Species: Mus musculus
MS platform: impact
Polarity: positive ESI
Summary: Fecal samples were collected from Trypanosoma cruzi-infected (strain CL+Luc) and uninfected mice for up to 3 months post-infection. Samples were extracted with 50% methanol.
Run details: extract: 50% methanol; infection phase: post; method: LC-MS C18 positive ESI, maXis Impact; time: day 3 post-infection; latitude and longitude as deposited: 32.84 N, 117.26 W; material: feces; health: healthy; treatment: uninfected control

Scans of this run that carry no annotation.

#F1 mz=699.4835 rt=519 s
87.0480 (27.5) 89.0646 (21.7) 115.0798 (39.0) 117.0949 (100.0) 157.1250 (22.5) 166.0934 (29.2) 175.1388 (55.5) 233.1787 (46.5) 313.2032 (26.0) 389.2595 (39.2) 429.2847 (22.9) 447.2696 (29.4) 447.2943 (35.3) 621.3789 (24.2) 639.4238 (30.3) 639.7616 (32.9) 644.0942 (21.7) 670.4566 (57.2) 670.9542 (35.3) 697.0840 (52.3) 697.4163 (58.9) 697.7540 (35.0)

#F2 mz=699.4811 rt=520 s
87.0508 (33.0) 99.0846 (56.2) 117.0955 (100.0) 133.0883 (40.7) 157.1285 (44.5) 175.1360 (81.4) 233.1775 (36.2) 331.1773 (38.0) 331.2119 (37.5) 389.2543 (34.4) 447.2560 (44.3) 447.2952 (57.1) 505.3446 (40.4) 621.4171 (46.5) 651.4284 (40.2) 670.4551 (97.1) 670.9576 (52.6) 679.4242 (40.7) 696.4844 (33.9) 697.0862 (69.5) 697.4330 (63.1) 697.7531 (46.5)

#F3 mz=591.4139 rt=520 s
87.0486 (67.2) 99.0851 (44.1) 115.0812 (38.1) 117.0952 (95.9) 133.0886 (44.5) 157.1256 (58.5) 175.1380 (81.0) 331.2145 (30.1) 371.2430 (35.8) 389.2599 (44.9) 393.2185 (26.5) 411.2428 (31.8) 437.2349 (62.3) 447.2976 (100.0) 469.2863 (29.4) 495.2858 (39.4) 505.3346 (44.3) 553.3270 (48.3) 563.3836 (27.1) 588.6931 (53.8) 589.3962 (44.3) 589.6823 (51.5)

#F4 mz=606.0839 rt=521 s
99.0850 (52.8) 108.0902 (35.5) 117.0957 (97.1) 133.0891 (71.2) 166.0930 (49.9) 175.1371 (52.2) 177.1162 (44.9) 313.1999 (52.2) 331.2112 (35.2) 389.2555 (71.0) 433.7695 (42.2) 437.2392 (36.1) 447.2937 (100.0) 505.3351 (91.7) 506.3410 (45.7) 539.3013 (36.7) 553.3148 (41.6) 603.3663 (35.5) 603.4152 (68.3) 604.0507 (46.3) 604.3624 (56.3) 604.4029 (50.7)

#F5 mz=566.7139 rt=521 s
87.0478 (49.6) 99.0840 (27.1) 101.1004 (22.9) 117.0965 (100.0) 133.0908 (26.9) 157.1272 (26.1) 175.1387 (35.1) 177.1155 (34.9) 186.1262 (16.3) 313.2062 (19.4) 331.2065 (15.5) 371.2406 (23.3) 377.1800 (19.0) 389.2484 (28.0) 418.2608 (21.0) 432.2513 (17.8) 447.2642 (16.1) 447.2950 (53.1) 505.3330 (35.9) 547.3625 (16.7) 547.6912 (19.2) 563.3777 (36.1)

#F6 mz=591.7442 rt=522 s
87.0473 (48.4) 99.0857 (44.1) 115.0781 (34.6) 117.0949 (100.0) 133.0902 (66.6) 175.1382 (84.7) 331.2148 (48.1) 382.2266 (42.4) 389.2517 (73.5) 437.2435 (46.1) 447.2889 (70.9) 448.2978 (34.0) 469.2899 (39.8) 495.2679 (36.6) 505.3339 (64.3) 509.2906 (42.9) 553.3275 (54.2) 563.3792 (47.0) 588.3836 (35.7) 589.4003 (37.5) 589.6863 (59.4) 590.0218 (66.0)

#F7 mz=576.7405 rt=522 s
87.0492 (31.0) 99.0847 (25.4) 117.0943 (100.0) 133.0872 (52.9) 157.1257 (37.2) 175.1380 (57.8) 177.1134 (26.0) 233.1794 (24.4) 313.2002 (28.3) 331.2132 (52.5) 389.2529 (54.1) 393.2155 (39.2) 447.2929 (68.8) 451.2539 (61.6) 465.2615 (23.1) 505.3354 (40.7) 509.2914 (30.6) 523.3049 (31.0) 563.3752 (33.5) 567.3352 (35.3) 573.3967 (40.3) 574.6912 (32.8)

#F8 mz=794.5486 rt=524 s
87.0481 (36.1) 99.0859 (38.3) 103.0421 (24.8) 108.0902 (69.0) 115.0789 (52.9) 117.0962 (100.0) 137.1108 (36.6) 157.1082 (30.1) 157.1269 (63.0) 166.1313 (22.9) 175.1367 (94.8) 186.1274 (35.2) 233.1783 (57.5) 371.2430 (22.5) 389.2506 (45.5) 505.3385 (22.3) 637.3773 (28.9) 695.4155 (25.2) 791.5175 (45.8) 791.8471 (57.9) 792.1829 (41.3) 792.5202 (27.8)

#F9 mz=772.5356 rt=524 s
87.0495 (30.7) 99.0848 (32.2) 103.0440 (20.9) 108.0907 (66.8) 115.0798 (50.0) 117.0954 (100.0) 133.0909 (16.8) 137.1112 (36.9) 157.1256 (62.5) 175.1368 (91.1) 186.1302 (19.5) 233.1792 (48.2) 291.2211 (17.6) 389.2544 (17.3) 419.2287 (18.0) 447.2947 (19.9) 477.2683 (30.7) 593.3530 (20.9) 651.3918 (16.2) 709.4376 (25.9) 744.0046 (18.3) 767.4805 (17.6)

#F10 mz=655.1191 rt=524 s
87.0492 (64.1) 89.0627 (54.0) 99.0847 (42.8) 108.0909 (39.3) 115.0793 (39.3) 117.0950 (100.0) 133.0901 (66.2) 175.1374 (70.2) 177.1129 (32.9) 233.1806 (36.9) 389.2505 (40.1) 407.2241 (27.4) 447.2950 (30.3) 505.3381 (51.6) 563.3751 (46.7) 595.4019 (66.0) 595.7361 (54.6) 596.0640 (41.9) 652.0720 (36.9) 652.7465 (34.9) 653.0637 (96.3) 653.3947 (90.2)

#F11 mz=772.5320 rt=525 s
87.0484 (28.6) 99.0823 (20.6) 103.0416 (11.1) 108.0897 (25.3) 115.0793 (21.3) 117.0951 (100.0) 133.0910 (15.1) 137.1115 (11.1) 157.1269 (29.7) 175.1351 (47.6) 186.1250 (12.8) 233.1782 (38.7) 331.2074 (11.4) 389.2534 (21.3) 419.2263 (14.0) 447.2969 (13.7) 477.2667 (15.6) 505.3341 (13.4) 651.3924 (15.5) 709.4436 (16.1) 743.5052 (14.3) 767.4718 (14.4)

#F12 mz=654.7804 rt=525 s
87.0488 (36.8) 89.0630 (41.0) 99.0844 (52.2) 115.0795 (44.5) 117.0962 (82.8) 133.0891 (56.2) 157.1270 (56.4) 175.1371 (73.7) 233.1781 (33.3) 313.2035 (33.1) 349.1789 (30.8) 389.2558 (50.4) 419.2559 (29.4) 447.2938 (66.9) 449.2753 (31.5) 505.3344 (39.2) 535.3484 (28.4) 595.4043 (39.4) 595.7307 (64.6) 652.0755 (52.9) 652.7756 (27.1) 653.0612 (100.0)

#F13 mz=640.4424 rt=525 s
87.0499 (55.8) 99.0849 (81.5) 117.0948 (100.0) 133.0899 (56.4) 157.1252 (37.1) 175.1357 (41.9) 177.1155 (47.4) 233.1814 (42.1) 363.1998 (40.7) 389.2538 (44.6) 391.2323 (35.2) 405.2456 (31.8) 447.2915 (40.9) 505.3359 (40.2) 520.3026 (33.7) 563.3697 (37.7) 580.7279 (47.8) 611.3391 (32.5) 637.3990 (84.0) 637.7304 (51.8) 638.0727 (44.0) 638.3871 (56.2)

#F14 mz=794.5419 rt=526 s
87.0490 (29.1) 99.0852 (55.0) 103.0436 (32.9) 108.0912 (72.8) 115.0788 (51.0) 117.0949 (99.0) 133.0903 (36.6) 157.1096 (46.6) 157.1258 (62.1) 175.1366 (100.0) 186.1269 (35.9) 195.1537 (25.1) 215.1491 (27.8) 233.1790 (61.3) 313.2029 (26.2) 331.2154 (28.2) 389.2534 (67.0) 447.2979 (50.0) 505.3332 (40.3) 563.3817 (41.2) 737.5056 (29.6) 791.5181 (31.2)

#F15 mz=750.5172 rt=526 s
87.0489 (10.7) 99.0859 (11.9) 103.0442 (10.1) 108.0899 (13.3) 115.0799 (9.1) 117.0951 (29.5) 157.1068 (5.8) 157.1262 (11.8) 175.1357 (12.4) 186.1271 (6.1) 233.1770 (8.5) 389.2545 (6.5) 447.2956 (7.7) 491.2857 (5.3) 505.3364 (7.7) 665.4177 (5.4) 688.4587 (8.4) 747.4845 (84.3) 747.8219 (100.0) 748.1551 (80.2) 748.4879 (38.3) 748.8278 (19.4)

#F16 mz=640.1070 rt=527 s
87.0488 (66.8) 89.0639 (24.1) 99.0871 (37.8) 115.0793 (34.3) 117.0948 (100.0) 133.0907 (34.3) 157.1268 (35.5) 175.1359 (50.0) 177.1152 (41.7) 221.1437 (20.0) 233.1785 (25.9) 313.2012 (30.4) 404.2406 (21.4) 433.2723 (20.8) 447.2853 (40.8) 505.3328 (22.9) 563.3778 (28.9) 579.3759 (20.0) 637.3978 (71.9) 637.7327 (46.5) 638.0588 (33.3) 638.3867 (40.8)

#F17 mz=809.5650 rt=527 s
87.0474 (19.4) 89.0646 (16.6) 99.0828 (30.5) 108.0896 (24.8) 115.0799 (37.9) 117.0949 (100.0) 133.0893 (48.3) 157.1258 (50.7) 175.1356 (81.2) 186.1267 (40.4) 233.1777 (36.8) 389.2502 (33.0) 447.2983 (39.7) 493.2985 (18.1) 505.3379 (22.4) 551.3331 (20.4) 563.3798 (27.5) 609.3864 (24.8) 725.4645 (22.9) 783.5043 (30.3) 795.5522 (16.9) 807.5581 (18.5)

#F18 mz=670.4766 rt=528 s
89.0651 (21.0) 99.0857 (27.3) 108.0906 (28.5) 117.0954 (100.0) 157.1251 (49.0) 175.1372 (54.8) 186.1280 (37.7) 233.1783 (34.7) 313.2024 (27.1) 331.2089 (36.6) 389.2529 (49.6) 447.2941 (84.2) 505.3369 (74.5) 563.3784 (49.4) 610.0776 (25.5) 610.4054 (21.5) 621.4199 (30.7) 622.4279 (27.2) 667.4361 (39.5) 667.7309 (32.0) 668.0657 (41.2) 668.7548 (41.0)

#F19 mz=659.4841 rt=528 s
87.0486 (30.2) 115.0798 (23.9) 117.0955 (94.1) 157.1095 (29.9) 157.1231 (28.3) 175.1368 (61.8) 186.1283 (23.7) 233.1761 (21.7) 313.2006 (47.3) 331.2118 (36.2) 371.2458 (23.2) 389.2523 (96.5) 447.2946 (100.0) 505.3357 (85.7) 506.3391 (28.2) 563.3776 (57.7) 564.3794 (23.8) 621.4209 (56.3) 622.4173 (20.4) 640.4229 (23.8) 655.7668 (24.7) 656.0970 (22.0)

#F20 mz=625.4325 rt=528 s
87.0487 (2.3) 117.0956 (7.2) 133.0894 (3.6) 157.1270 (2.2) 175.1378 (3.8) 233.1769 (2.6) 331.9537 (2.1) 389.2541 (2.2) 415.9739 (2.5) 447.2951 (3.0) 475.9942 (3.0) 477.9869 (4.0) 540.0060 (12.6) 541.0107 (3.2) 558.0182 (4.3) 622.0304 (100.0) 622.7216 (3.7) 623.0336 (25.8) 623.4061 (2.6)

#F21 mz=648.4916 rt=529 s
87.0493 (49.9) 99.0849 (21.8) 108.0893 (27.6) 115.0801 (20.1) 117.0946 (100.0) 133.0902 (15.0) 137.1106 (12.8) 157.1249 (32.1) 175.1376 (50.6) 233.1791 (22.2) 389.2523 (22.5) 447.2975 (25.2) 448.2637 (9.9) 505.3355 (15.6) 525.2889 (10.0) 583.3328 (17.7) 625.3986 (14.8) 625.7441 (26.6) 645.0795 (45.7) 645.4171 (28.2) 645.4625 (9.9) 645.7502 (18.8)

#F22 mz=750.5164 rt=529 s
87.0491 (10.6) 99.0847 (11.6) 103.0439 (11.3) 108.0906 (11.3) 115.0806 (11.9) 117.0951 (26.8) 157.1265 (19.7) 175.1366 (23.5) 186.1273 (10.8) 233.1799 (16.9) 389.2509 (11.9) 447.2951 (11.3) 637.4101 (10.1) 688.7879 (12.1) 692.8073 (11.1) 693.4537 (10.6) 732.8171 (10.8) 747.4853 (77.0) 747.8174 (100.0) 748.1526 (71.6) 748.4824 (30.5) 748.8305 (16.7)

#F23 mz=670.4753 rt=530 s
89.0643 (36.1) 115.0799 (37.7) 117.0962 (74.7) 133.0898 (40.9) 175.1363 (92.8) 186.1282 (28.8) 233.1816 (49.8) 331.2144 (40.9) 389.2516 (81.0) 403.2338 (33.8) 447.2957 (100.0) 448.2982 (32.3) 461.2715 (29.6) 505.3351 (89.3) 563.3823 (76.7) 610.4091 (29.3) 621.4239 (49.3) 640.0922 (33.2) 667.7366 (50.0) 668.0695 (91.7) 668.4145 (46.1) 668.7604 (66.3)

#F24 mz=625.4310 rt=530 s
99.0859 (2.6) 115.0797 (2.2) 117.0953 (4.2) 133.0901 (3.3) 175.1370 (3.9) 351.9613 (2.1) 389.2541 (4.5) 393.9725 (4.0) 447.2948 (4.1) 455.9866 (2.1) 475.9966 (3.7) 477.9913 (4.5) 505.3345 (2.9) 520.3292 (2.1) 540.0071 (11.4) 541.0120 (2.2) 558.0175 (4.3) 621.9205 (2.5) 622.0292 (100.0) 623.0344 (23.6) 623.3910 (2.8) 623.6997 (2.1)

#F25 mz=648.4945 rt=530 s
87.0498 (38.4) 89.0642 (23.6) 99.0836 (39.4) 108.0903 (49.9) 115.0784 (27.6) 117.0958 (100.0) 133.0915 (22.5) 137.1097 (21.6) 144.0835 (17.5) 157.1266 (85.3) 175.1376 (64.8) 233.1754 (56.0) 389.2509 (38.3) 447.2984 (20.7) 503.3175 (19.6) 505.3333 (36.2) 583.3356 (19.5) 586.3989 (15.9) 625.4103 (40.2) 625.7414 (33.3) 645.0867 (36.6) 645.4130 (28.0)

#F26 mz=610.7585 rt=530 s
87.0479 (35.7) 89.0656 (32.9) 99.0833 (26.8) 115.0790 (39.6) 117.0954 (100.0) 133.0905 (37.9) 144.0806 (27.3) 175.1368 (51.2) 233.1770 (40.7) 371.2409 (24.6) 389.2502 (47.0) 393.2085 (27.4) 437.2410 (52.9) 447.2936 (71.4) 495.2787 (30.4) 505.3370 (38.4) 553.3246 (26.5) 563.3743 (34.1) 567.3376 (23.1) 608.0522 (29.6) 608.3916 (48.6) 608.7226 (55.8)

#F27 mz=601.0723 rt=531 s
87.0486 (65.6) 89.0656 (48.3) 99.0849 (77.8) 115.0805 (100.0) 117.0957 (97.6) 133.0894 (62.9) 157.1270 (46.7) 175.1373 (98.1) 233.1767 (25.1) 313.2013 (56.0) 331.2179 (29.7) 363.1631 (50.0) 371.2405 (34.9) 382.2259 (24.4) 389.2542 (87.6) 411.2508 (24.2) 447.2919 (86.8) 469.2940 (29.4) 483.2886 (24.2) 503.3225 (24.4) 505.3311 (51.2) 563.3823 (50.7)

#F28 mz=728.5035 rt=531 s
87.0493 (28.0) 99.0849 (35.3) 108.0903 (48.3) 115.0802 (46.8) 117.0952 (100.0) 137.1118 (22.6) 157.1080 (30.1) 157.1253 (41.9) 175.1368 (71.8) 233.1791 (26.9) 371.2414 (25.8) 389.2509 (36.4) 447.2920 (40.3) 505.3013 (24.0) 505.3358 (42.2) 563.3352 (21.2) 563.3770 (27.9) 621.4114 (26.7) 679.4514 (25.8) 699.4797 (38.2) 703.4592 (21.9) 703.7935 (37.1)

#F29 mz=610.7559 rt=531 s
87.0490 (55.7) 99.0836 (37.0) 108.0893 (50.6) 117.0939 (100.0) 133.0905 (57.0) 157.1263 (47.2) 175.1372 (88.0) 177.1154 (41.9) 233.1795 (48.5) 313.1999 (39.6) 371.2410 (51.0) 389.2545 (75.3) 437.2405 (61.9) 447.2939 (82.1) 495.2812 (43.2) 505.3320 (52.3) 553.3181 (47.4) 563.3733 (51.3) 608.0416 (59.4) 608.3826 (63.4) 608.7252 (38.9) 609.0303 (67.2)

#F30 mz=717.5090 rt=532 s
87.0491 (32.1) 99.0845 (25.9) 108.0906 (20.0) 115.0796 (33.7) 117.0581 (58.4) 117.0953 (100.0) 157.1239 (36.7) 175.1003 (20.8) 175.1361 (65.9) 177.1193 (18.8) 233.1787 (38.6) 389.2174 (48.6) 389.2493 (45.3) 447.2593 (60.1) 505.3008 (62.8) 563.3384 (38.4) 621.3824 (73.9) 658.7689 (22.6) 679.4201 (47.6) 714.4787 (58.6) 714.9852 (27.4) 715.4769 (24.3)

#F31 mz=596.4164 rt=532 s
87.0478 (54.0) 89.0636 (48.9) 99.0847 (62.6) 108.0908 (50.1) 115.0811 (40.1) 117.0959 (100.0) 133.0893 (76.4) 157.1249 (52.3) 175.1352 (76.1) 177.1162 (62.6) 233.1793 (47.8) 313.2022 (56.3) 389.2527 (86.7) 393.2098 (97.4) 447.2884 (75.4) 451.2501 (38.4) 505.3379 (60.7) 509.2933 (69.2) 567.3307 (65.4) 593.3718 (46.1) 594.0390 (36.0) 594.3730 (64.5)

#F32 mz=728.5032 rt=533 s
87.0486 (36.5) 99.0846 (40.4) 108.0900 (50.9) 115.0792 (57.1) 117.0948 (100.0) 157.1075 (26.3) 157.1240 (38.7) 166.1312 (25.0) 175.1368 (60.8) 186.1281 (30.7) 233.1764 (61.4) 389.2494 (37.6) 419.2686 (28.4) 447.2960 (54.1) 505.3301 (48.6) 563.3770 (45.4) 621.4170 (22.1) 674.4416 (51.9) 679.4637 (31.5) 699.9787 (25.0) 703.4618 (27.3) 703.7921 (28.8)

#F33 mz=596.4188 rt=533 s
87.0480 (54.4) 115.0779 (53.4) 117.0947 (87.7) 133.0894 (52.1) 157.1267 (40.5) 175.1363 (89.5) 177.1172 (43.3) 233.1784 (37.2) 313.2014 (39.8) 331.2078 (39.8) 371.2418 (48.9) 389.2520 (100.0) 393.2059 (54.2) 447.2950 (66.9) 451.2555 (38.8) 505.3318 (54.0) 509.2931 (61.0) 563.3821 (35.9) 567.3385 (44.8) 581.3546 (30.0) 594.3529 (34.1) 594.6896 (30.6)

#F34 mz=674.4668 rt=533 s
87.0480 (7.4) 89.0664 (5.8) 115.0791 (9.8) 117.0945 (23.2) 133.0900 (21.0) 175.1369 (11.2) 177.1162 (6.6) 389.2495 (7.8) 447.2927 (5.8) 614.7433 (10.8) 615.0862 (7.3) 615.4153 (6.8) 641.4377 (9.9) 653.4058 (5.6) 670.4592 (6.6) 670.9614 (100.0) 671.4617 (75.5) 671.7518 (10.2) 671.9608 (22.7) 672.4102 (19.7) 672.4608 (12.6) 672.7408 (12.9)

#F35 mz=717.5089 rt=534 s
87.0483 (26.0) 99.0838 (29.4) 108.0898 (33.0) 115.0754 (23.5) 117.0581 (45.3) 117.0952 (100.0) 157.1251 (39.0) 175.1375 (58.6) 177.1126 (22.3) 233.1793 (34.8) 389.2148 (21.6) 447.2599 (49.7) 505.2991 (33.4) 563.3438 (38.9) 621.3846 (47.0) 659.1080 (27.5) 659.4341 (41.3) 679.4185 (53.3) 680.4420 (21.4) 714.4853 (25.8) 714.9825 (24.6) 715.7754 (22.9)

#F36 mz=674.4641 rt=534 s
87.0476 (11.9) 89.0653 (12.8) 115.0789 (8.5) 117.0954 (22.9) 133.0895 (20.6) 157.1269 (8.5) 175.1361 (18.0) 177.1148 (15.2) 233.1762 (8.6) 461.2834 (9.7) 614.7503 (12.8) 615.0869 (13.4) 615.4091 (10.3) 621.4096 (10.4) 667.4265 (8.5) 670.4586 (10.1) 670.9592 (100.0) 671.4590 (80.3) 671.9601 (18.0) 672.4197 (20.0) 672.6894 (8.8) 672.7459 (8.6)

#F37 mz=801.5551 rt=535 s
87.0484 (31.9) 99.0846 (53.1) 103.0444 (26.5) 108.0904 (33.6) 115.0798 (46.3) 117.0951 (100.0) 137.1117 (33.7) 157.1122 (30.2) 157.1252 (52.1) 166.1316 (21.0) 175.1372 (79.8) 186.1272 (31.0) 233.1773 (33.1) 371.2451 (19.0) 389.2520 (36.9) 419.2278 (22.4) 447.2976 (33.8) 477.2716 (22.6) 505.3338 (28.7) 535.3057 (19.5) 709.4307 (22.2) 767.4788 (24.8)

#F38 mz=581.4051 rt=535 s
87.0498 (61.9) 89.0644 (47.2) 99.0852 (42.8) 108.0892 (52.6) 115.0796 (59.9) 117.0947 (100.0) 133.0908 (54.8) 157.1264 (44.2) 175.1356 (84.1) 177.1184 (41.8) 233.1821 (38.4) 331.2109 (38.4) 349.1827 (34.5) 363.1974 (30.6) 371.2434 (74.4) 389.2547 (88.0) 407.2299 (54.3) 447.2995 (76.3) 465.2668 (58.5) 505.3295 (62.1) 563.3715 (35.2) 579.3776 (30.6)

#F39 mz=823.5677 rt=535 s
99.0850 (64.9) 115.0807 (41.2) 117.0955 (100.0) 151.0888 (28.3) 157.1071 (41.4) 157.1273 (87.7) 175.1371 (90.6) 186.1268 (40.8) 233.1769 (68.1) 291.2199 (33.8) 331.2085 (33.2) 389.2534 (55.0) 447.2954 (44.2) 505.3343 (39.4) 737.5049 (29.7) 766.8294 (92.1) 767.1723 (90.8) 767.4995 (57.4) 767.8403 (54.0) 811.5115 (34.8) 820.1843 (29.1) 820.5364 (34.6)

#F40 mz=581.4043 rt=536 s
87.0486 (46.7) 99.0852 (27.0) 108.0896 (13.8) 115.0804 (25.7) 117.0961 (67.6) 133.0888 (29.1) 157.1087 (13.8) 175.1340 (23.8) 233.1771 (14.8) 299.1403 (100.0) 313.1982 (19.6) 331.2150 (22.2) 349.1843 (30.1) 389.2507 (47.7) 407.2226 (20.8) 447.2921 (35.7) 448.2989 (17.4) 465.2710 (17.1) 483.2949 (15.0) 505.3461 (18.7) 523.3118 (17.2) 563.3813 (21.4)

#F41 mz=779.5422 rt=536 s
87.0473 (24.4) 99.0840 (49.2) 108.0898 (76.7) 115.0800 (57.6) 117.0952 (100.0) 137.1133 (26.5) 157.1251 (54.0) 175.1365 (79.7) 186.1288 (20.7) 233.1791 (56.5) 389.2502 (28.9) 433.2428 (22.6) 447.2960 (25.4) 505.3391 (35.8) 563.3822 (23.3) 665.3991 (17.7) 679.4669 (18.1) 722.4862 (16.7) 723.4471 (20.0) 776.1684 (19.3) 776.5096 (26.8) 777.5395 (17.8)

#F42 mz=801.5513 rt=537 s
89.0640 (17.6) 99.0857 (38.9) 103.0438 (21.6) 108.0910 (35.0) 115.0777 (43.0) 117.0951 (100.0) 157.1234 (32.5) 166.1331 (27.4) 175.1361 (69.2) 186.1293 (32.9) 233.1779 (38.4) 331.2059 (22.1) 388.2467 (26.2) 389.2501 (34.4) 447.2915 (43.9) 505.3336 (42.7) 535.3106 (21.0) 593.3516 (31.4) 621.4203 (22.3) 737.5001 (17.6) 767.4739 (21.3) 799.5403 (22.3)

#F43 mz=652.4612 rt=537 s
87.0494 (7.8) 89.0645 (8.2) 99.0855 (5.1) 115.0800 (7.3) 117.0953 (11.8) 133.0901 (17.6) 175.1362 (7.5) 177.1173 (6.7) 313.2031 (4.3) 447.2963 (4.3) 590.4031 (4.4) 590.7346 (4.4) 648.9427 (6.3) 649.1971 (5.1) 649.4200 (100.0) 649.7504 (87.2) 649.9114 (4.4) 650.0878 (68.3) 650.4242 (30.4) 650.6667 (7.1) 650.7485 (12.2) 650.9252 (5.6)

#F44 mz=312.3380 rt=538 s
88.0804 (100.0) 121.0349 (23.5) 130.0559 (14.0) 151.0402 (13.2)

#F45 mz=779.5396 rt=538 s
87.0498 (39.3) 99.0852 (30.9) 108.0901 (62.7) 115.0782 (35.9) 117.0955 (100.0) 133.0909 (23.9) 157.1068 (24.0) 157.1263 (54.7) 166.1342 (20.0) 175.1370 (62.6) 215.1511 (21.9) 233.1779 (33.0) 389.2546 (39.9) 447.2979 (48.9) 505.3379 (27.8) 563.3759 (24.7) 621.4205 (26.8) 679.4484 (20.9) 693.9986 (27.1) 722.8099 (35.5) 723.1341 (23.1) 723.4689 (30.7)

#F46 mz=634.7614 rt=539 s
87.0482 (52.3) 89.0641 (39.0) 99.0850 (52.3) 108.0903 (30.5) 115.0788 (44.0) 117.0947 (92.2) 133.0902 (71.5) 157.1266 (54.1) 175.1364 (100.0) 177.1169 (28.6) 233.1777 (45.7) 313.2012 (28.6) 389.2479 (44.0) 419.2594 (28.0) 447.2964 (60.0) 505.3309 (34.8) 563.3770 (37.1) 615.4091 (28.7) 631.0854 (78.4) 631.4213 (93.4) 631.7599 (37.1) 632.4037 (28.9)

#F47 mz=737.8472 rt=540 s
99.0849 (34.0) 108.0904 (36.6) 117.0958 (59.9) 133.0889 (33.0) 157.1259 (25.7) 175.1357 (60.6) 186.1258 (23.7) 233.1779 (30.6) 389.2516 (27.4) 409.2710 (50.5) 438.2960 (47.9) 447.2967 (36.7) 467.3130 (45.3) 467.8132 (25.1) 496.3325 (34.8) 505.3325 (36.5) 525.3522 (31.9) 554.3755 (28.9) 563.3762 (26.7) 583.3915 (26.9) 735.4887 (100.0) 735.9930 (64.3)

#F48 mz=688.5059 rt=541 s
115.0789 (20.2) 117.0948 (100.0) 157.1086 (18.5) 157.1248 (31.3) 175.1361 (67.5) 233.1788 (34.3) 313.2010 (33.7) 331.2095 (29.4) 371.2418 (17.3) 389.2538 (74.9) 390.2543 (16.1) 447.2946 (93.5) 448.2963 (23.5) 503.3218 (15.2) 505.3346 (67.1) 506.3375 (20.0) 563.3770 (67.0) 564.3818 (18.9) 621.4191 (48.8) 622.4239 (20.7) 679.4585 (36.9) 680.4697 (20.3)

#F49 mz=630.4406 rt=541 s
87.0487 (54.0) 108.0905 (35.4) 115.0809 (60.6) 117.0950 (100.0) 133.0884 (51.7) 157.1264 (47.0) 175.1364 (77.9) 313.2053 (35.1) 331.2130 (34.0) 389.2533 (41.5) 437.2332 (49.0) 447.2924 (56.6) 505.3320 (35.1) 553.3212 (39.3) 563.3810 (34.0) 611.3612 (40.6) 627.3893 (51.7) 627.7236 (36.2) 628.0670 (33.3) 628.3998 (78.5) 628.6569 (77.8) 628.9048 (64.7)

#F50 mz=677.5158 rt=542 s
87.0485 (19.0) 99.0852 (11.6) 108.0899 (17.6) 115.0802 (17.1) 117.0959 (26.1) 118.0983 (4.5) 137.1104 (11.1) 157.1257 (15.0) 166.1323 (5.7) 175.1358 (26.2) 233.1783 (10.8) 251.1916 (4.4) 619.4160 (7.3) 619.7520 (7.4) 620.0869 (4.4) 659.4470 (5.6) 659.7723 (5.4) 674.1078 (67.8) 674.4417 (100.0) 674.7764 (55.3) 675.1093 (27.0) 675.4510 (10.8)

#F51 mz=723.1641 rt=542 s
87.0477 (12.2) 89.0636 (6.6) 99.0847 (13.4) 115.0800 (11.8) 117.0961 (34.9) 133.0912 (11.3) 144.0824 (8.3) 157.1255 (15.4) 166.0929 (5.6) 175.1363 (25.4) 233.1772 (9.6) 391.2390 (5.4) 663.4431 (7.1) 663.7755 (6.5) 668.1163 (8.5) 681.4459 (5.7) 720.1144 (5.4) 720.4800 (12.5) 720.8053 (6.0) 720.9840 (14.0) 721.1003 (6.9) 721.4941 (100.0)

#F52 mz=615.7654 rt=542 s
87.0483 (34.1) 89.0639 (40.5) 99.0852 (42.3) 108.0899 (24.6) 115.0798 (45.7) 117.0954 (100.0) 133.0907 (29.5) 157.1223 (22.4) 175.1373 (58.0) 177.1157 (27.6) 349.1799 (22.6) 389.2521 (38.6) 393.2119 (45.4) 447.2952 (57.0) 448.2957 (21.9) 451.2495 (25.5) 505.3376 (26.0) 567.3398 (30.4) 612.4104 (22.8) 612.7222 (21.2) 613.0640 (33.1) 613.3897 (22.4)

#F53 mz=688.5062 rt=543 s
89.0632 (15.0) 99.0841 (31.6) 115.0796 (32.3) 117.0953 (100.0) 133.0905 (23.5) 157.1091 (17.2) 157.1259 (30.2) 175.1372 (53.1) 177.1156 (18.6) 233.1772 (30.8) 255.1564 (15.3) 313.2007 (21.9) 331.2137 (25.7) 389.2538 (82.1) 447.2929 (68.3) 448.2968 (19.5) 505.3353 (57.8) 561.3590 (14.1) 563.3759 (52.5) 621.4169 (42.4) 622.4218 (15.3) 679.4618 (27.8)

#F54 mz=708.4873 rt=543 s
87.0482 (15.0) 89.0657 (7.6) 99.0849 (9.0) 117.0948 (22.0) 133.0908 (18.2) 144.0817 (10.6) 157.1262 (12.2) 175.1360 (14.2) 177.1150 (10.2) 447.2901 (7.5) 490.3174 (7.7) 505.3323 (8.8) 637.4145 (9.0) 648.7707 (18.4) 649.0982 (7.4) 670.4605 (22.0) 670.9619 (14.1) 671.4662 (8.1) 705.4666 (7.6) 706.4659 (100.0) 706.7639 (14.3) 706.9694 (95.8)

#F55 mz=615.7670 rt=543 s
87.0488 (52.1) 115.0785 (32.0) 117.0954 (100.0) 133.0901 (43.2) 175.1364 (39.5) 177.1153 (49.4) 223.0685 (41.6) 233.1794 (48.3) 285.0113 (29.7) 299.0629 (33.7) 355.0727 (56.4) 356.0759 (38.8) 357.0706 (70.1) 389.2509 (65.7) 393.2130 (49.1) 447.2955 (62.2) 448.2949 (32.2) 451.2499 (48.3) 505.3382 (39.2) 509.3000 (27.6) 563.3783 (35.7) 567.3414 (37.2)

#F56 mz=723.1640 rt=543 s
87.0490 (25.0) 99.0843 (14.1) 108.0904 (25.4) 115.0788 (25.3) 117.0952 (46.6) 118.0972 (9.0) 133.0905 (9.2) 144.0790 (9.6) 157.1248 (23.8) 166.0927 (9.7) 175.1368 (31.4) 233.1781 (16.1) 447.2883 (11.4) 663.4464 (25.7) 663.7858 (30.0) 664.1097 (14.1) 668.7749 (11.1) 669.0984 (11.2) 720.4783 (15.4) 720.9915 (8.9) 721.1141 (15.9) 721.4915 (100.0)

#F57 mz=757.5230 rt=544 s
87.0490 (23.1) 99.0853 (42.9) 115.0798 (31.5) 117.0953 (100.0) 157.1269 (35.9) 175.1370 (71.8) 186.1287 (23.9) 233.1786 (32.0) 313.2000 (23.3) 331.2145 (22.6) 389.2497 (47.2) 447.2964 (46.0) 477.3076 (22.2) 505.3349 (26.4) 535.3491 (28.5) 563.3776 (24.4) 593.3864 (28.0) 621.4144 (29.3) 651.4309 (38.8) 708.4630 (24.0) 709.4723 (30.8) 737.4943 (22.6)

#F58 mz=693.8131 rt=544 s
87.0489 (62.8) 89.0636 (51.5) 99.0853 (77.7) 115.0797 (68.9) 117.0950 (100.0) 133.0895 (92.9) 157.1264 (66.7) 175.1372 (70.6) 177.1168 (66.8) 233.1758 (49.7) 313.2019 (40.1) 381.2404 (43.8) 389.2504 (57.5) 407.2281 (43.0) 447.2893 (56.2) 505.3312 (55.0) 633.1562 (41.2) 634.4323 (48.5) 681.4327 (44.0) 691.1085 (58.9) 691.4491 (53.1) 691.7757 (43.0)

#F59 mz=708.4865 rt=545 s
87.0500 (20.5) 89.0643 (17.4) 99.0854 (15.3) 115.0789 (24.8) 117.0951 (35.9) 133.0902 (28.6) 157.1262 (31.2) 175.1356 (38.4) 177.1140 (19.9) 233.1792 (19.5) 349.1877 (14.7) 377.2207 (16.1) 648.7709 (35.6) 649.1021 (29.7) 649.4374 (33.5) 654.7651 (15.6) 670.4597 (19.1) 705.4490 (15.4) 705.7778 (18.9) 706.4710 (100.0) 706.7657 (22.3) 706.9712 (84.8)

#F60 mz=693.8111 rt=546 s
87.0494 (66.1) 89.0641 (45.6) 99.0845 (59.0) 115.0792 (49.0) 117.0951 (100.0) 133.0905 (80.3) 157.1253 (51.6) 175.1362 (67.7) 177.1154 (80.0) 233.1760 (33.8) 349.1903 (31.5) 389.2550 (32.9) 447.2924 (56.0) 505.3292 (32.4) 551.3408 (36.8) 563.3770 (34.3) 621.4174 (35.2) 634.0986 (33.5) 634.4323 (45.9) 690.7714 (38.3) 691.4413 (66.4) 691.7695 (36.9)

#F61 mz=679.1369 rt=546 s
87.0485 (49.0) 89.0644 (42.8) 99.0838 (64.3) 108.0900 (40.8) 115.0801 (49.6) 117.0959 (100.0) 133.0919 (40.5) 144.0817 (34.6) 157.1267 (50.5) 175.1360 (60.9) 177.1159 (29.1) 233.1778 (38.8) 363.2029 (23.8) 393.2113 (27.4) 447.2938 (34.5) 449.2727 (36.7) 505.3344 (24.2) 639.4019 (26.8) 676.0905 (38.3) 676.1876 (33.3) 676.4333 (83.0) 677.4346 (35.0)

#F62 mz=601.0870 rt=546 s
87.0493 (55.6) 89.0639 (31.3) 99.0852 (51.1) 115.0796 (35.9) 117.0943 (100.0) 133.0893 (48.3) 144.0803 (30.3) 157.1266 (50.3) 175.1375 (42.4) 313.1996 (52.9) 331.2101 (39.2) 349.1834 (54.8) 389.2544 (49.5) 407.2278 (33.5) 447.2960 (36.1) 465.2663 (32.0) 483.3113 (32.8) 505.3362 (47.3) 523.3180 (40.0) 563.3779 (39.6) 581.3487 (51.4) 599.3903 (27.6)

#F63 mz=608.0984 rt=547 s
115.0795 (27.0) 117.0948 (47.1) 133.0893 (42.0) 157.1263 (31.2) 175.1373 (43.0) 177.1174 (21.9) 233.1795 (28.3) 313.2025 (30.5) 349.1891 (27.4) 355.0736 (70.6) 389.2473 (46.1) 407.2283 (24.6) 418.2553 (35.6) 447.2909 (66.7) 505.3311 (54.0) 523.3075 (26.8) 563.3788 (32.4) 605.3895 (100.0) 605.4781 (36.5) 605.7217 (98.8) 606.0585 (70.2) 606.3936 (60.5)
